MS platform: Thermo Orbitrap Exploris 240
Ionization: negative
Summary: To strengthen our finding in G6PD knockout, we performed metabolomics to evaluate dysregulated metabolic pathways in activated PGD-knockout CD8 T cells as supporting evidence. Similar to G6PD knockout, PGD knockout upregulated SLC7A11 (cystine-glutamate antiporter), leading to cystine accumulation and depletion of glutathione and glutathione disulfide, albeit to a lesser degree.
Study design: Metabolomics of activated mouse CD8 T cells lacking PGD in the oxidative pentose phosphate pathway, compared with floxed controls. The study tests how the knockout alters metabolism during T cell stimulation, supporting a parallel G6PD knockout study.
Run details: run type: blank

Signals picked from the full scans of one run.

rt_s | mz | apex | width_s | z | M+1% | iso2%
352 | 344.831 | 5.0e3 | 93 | - | - | -
352 | 134.862 | 4.6e3 | 89 | - | - | -
352 | 172.897 | 3.8e3 | 45 | - | - | -
354 | 312.731 | 2.7e4 | 106 | - | - | -
354 | 138.988 | 4.9e3 | 172 | - | - | -
354 | 144.067 | 3.2e3 | 14 | - | - | -
354 | 297.918 | 3.2e3 | 14 | - | - | -
356 | 157.872 | 5.9e4 | 110 | - | - | -
356 | 96.970 | 1.5e4 | 70 | - | - | -
356 | 159.869 | 1.3e4 | 120 | - | - | -
356 | 238.869 | 8.9e3 | 95 | - | - | -
356 | 242.864 | 3.7e3 | 37 | - | - | -
356 | 198.897 | 3.3e3 | 35 | - | - | -
356 | 251.839 | 3.2e3 | 15 | - | - | -
356 | 258.969 | 3.1e3 | 14 | - | - | -
356 | 156.001 | 2.9e3 | 17 | - | - | -
358 | 314.729 | 1.9e4 | 106 | - | - | -
358 | 134.869 | 5.0e3 | 50 | - | - | -
358 | 132.871 | 4.6e3 | 52 | - | - | -
358 | 269.746 | 3.8e3 | 14 | - | - | -
358 | 442.834 | 3.4e3 | 25 | - | - | -
360 | 155.874 | 8.1e4 | 120 | - | - | -
360 | 310.734 | 1.4e4 | 108 | - | - | -
360 | 257.768 | 7.5e3 | 108 | - | - | -
360 | 306.837 | 4.9e3 | 85 | - | - | -
362 | 132.865 | 4.0e3 | 79 | - | - | -
362 | 141.013 | 3.9e3 | 48 | - | - | -
362 | 127.001 | 3.6e3 | 17 | - | - | -
364 | 227.794 | 2.2e4 | 114 | - | - | -
364 | 182.923 | 1.1e4 | 17 | - | - | -
364 | 154.931 | 5.4e3 | 133 | - | - | -
364 | 202.999 | 4.7e3 | 141 | - | - | -
364 | 322.951 | 3.1e3 | 12 | - | - | -
366 | 196.941 | 7.5e3 | 158 | - | - | -
366 | 304.840 | 5.1e3 | 85 | - | - | -
366 | 234.158 | 3.7e3 | 45 | - | - | -
366 | 163.908 | 3.7e3 | 23 | - | - | -
368 | 99.007 | 9.7e4 | 15 | - | - | -
368 | 295.086 | 3.8e3 | 14 | - | - | -
368 | 167.953 | 3.6e3 | 42 | - | - | -
368 | 354.858 | 3.0e3 | 14 | - | - | -
370 | 74.962 | 8.3e3 | 106 | - | - | -
370 | 146.025 | 4.3e3 | 143 | - | - | -
370 | 88.048 | 4.0e3 | 50 | - | - | -
370 | 194.961 | 3.6e3 | 35 | - | - | -
370 | 362.905 | 3.0e3 | 17 | - | - | -
371 | 131.035 | 4.1e3 | 164 | - | - | -
371 | 199.958 | 3.7e3 | 17 | - | - | -
371 | 485.068 | 3.6e3 | 10 | - | - | -
371 | 251.839 | 3.5e3 | 23 | - | - | -
371 | 147.093 | 2.9e3 | 25 | - | - | -
373 | 224.804 | 1.2e4 | 132 | - | - | -
373 | 326.867 | 5.6e3 | 141 | - | - | -
373 | 158.945 | 3.7e3 | 39 | - | - | -
375 | 202.900 | 3.4e3 | 48 | - | - | -
375 | 308.855 | 3.2e3 | 29 | - | - | -
377 | 226.801 | 7.2e3 | 147 | - | - | -
377 | 368.819 | 4.8e3 | 151 | - | - | -
377 | 330.882 | 3.9e3 | 155 | - | - | -
379 | 180.942 | 1.1e4 | 103 | - | - | -
379 | 311.169 | 5.8e3 | 118 | - | - | -
379 | 144.045 | 4.1e3 | 85 | - | - | -
379 | 188.935 | 4.0e3 | 19 | - | - | -
379 | 178.963 | 3.8e3 | 44 | - | - | -
379 | 313.852 | 3.5e3 | 31 | - | - | -
381 | 242.963 | 5.3e3 | 17 | - | - | -
381 | 418.325 | 4.5e3 | 66 | - | - | -
381 | 222.920 | 3.2e3 | 27 | - | - | -
381 | 156.001 | 3.1e3 | 10 | - | - | -
381 | 227.129 | 2.9e3 | 14 | - | - | -
383 | 346.828 | 4.4e3 | 93 | - | - | -
385 | 325.185 | 4.5e3 | 122 | - | - | -
385 | 248.848 | 2.9e3 | 14 | - | - | -
387 | 244.807 | 1.3e4 | 112 | - | - | -
387 | 161.108 | 7.1e3 | 120 | - | - | -
387 | 389.290 | 3.6e3 | 39 | - | - | -
389 | 178.944 | 2.3e4 | 106 | - | - | -
389 | 159.009 | 2.0e4 | 133 | - | - | -
389 | 146.966 | 1.5e4 | 86 | - | - | -
389 | 255.771 | 1.4e4 | 112 | - | - | -
389 | 290.870 | 8.9e3 | 157 | - | - | -
389 | 458.810 | 6.5e3 | 148 | - | - | -
389 | 289.891 | 6.3e3 | 182 | - | - | -
389 | 313.910 | 5.1e3 | 126 | - | - | -
389 | 203.853 | 3.8e3 | 64 | - | - | -
389 | 120.017 | 3.4e3 | 19 | - | - | -
391 | 246.805 | 1.6e4 | 108 | - | - | -
391 | 180.992 | 6.3e3 | 101 | - | - | -
391 | 331.268 | 6.1e3 | 126 | - | - | -
391 | 249.150 | 4.5e3 | 133 | - | - | -
391 | 118.897 | 4.2e3 | 50 | - | - | -
391 | 137.024 | 4.1e3 | 27 | - | - | -
391 | 99.008 | 3.8e3 | 15 | - | - | -
391 | 116.080 | 3.6e3 | 15 | - | - | -
391 | 284.965 | 2.9e3 | 17 | - | - | -
393 | 286.874 | 2.6e4 | 145 | - | - | -
393 | 224.898 | 1.1e4 | 145 | - | - | -
393 | 346.259 | 6.1e3 | 50 | - | - | -
393 | 121.950 | 5.8e3 | 62 | - | - | -
393 | 277.145 | 5.1e3 | 81 | - | - | -
